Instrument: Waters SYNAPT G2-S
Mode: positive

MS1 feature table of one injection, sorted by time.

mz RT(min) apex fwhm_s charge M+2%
551.328 8.45 7.1e3 16 - -
365.136 8.59 5.5e4 17 1 -
698.409 8.59 3.6e3 24 - -
654.381 8.65 2.3e4 20 - -
610.356 8.65 1.0e4 20 - -
667.405 8.65 1.0e4 20 - -
608.369 8.65 6.1e3 12 - -
632.378 8.65 4.7e3 29 - -
522.303 8.73 4.7e4 17 - -
566.329 8.73 4.2e4 17 - -
749.445 8.73 3.2e4 13 2 -
581.004 8.73 2.2e4 17 - -
779.445 8.73 2.0e4 13 - -
746.966 8.73 1.9e4 13 - -
579.017 8.73 1.6e4 17 - -
757.432 8.73 1.2e4 13 2 -
595.680 8.73 1.0e4 12 - -
335.125 8.73 8.3e3 20 - -
585.995 8.73 7.7e3 12 - -
351.099 8.73 3.9e3 17 - -
600.670 8.73 3.3e3 20 - -
500.297 8.73 2.5e3 17 - -
133.086 8.73 2.4e3 25 - -
177.113 8.73 2.4e3 29 - -
279.193 8.73 2.2e3 29 - -
683.405 8.79 1.6e5 17 - -
661.393 8.79 1.2e5 17 1 -
705.419 8.79 1.2e5 17 2 -
681.429 8.79 6.0e4 20 - -
301.141 8.79 5.7e4 20 - -
639.378 8.79 5.1e4 17 2 -
727.933 8.79 4.7e4 17 - -
724.953 8.79 3.5e4 22 - -
669.380 8.79 3.3e4 20 - -
636.902 8.79 2.6e4 12 2 -
672.414 8.79 1.9e4 25 - -
478.277 8.79 1.8e4 22 - -
628.387 8.79 7.3e3 20 - -
732.942 8.79 4.9e3 17 - -
651.407 8.79 4.9e3 32 - -
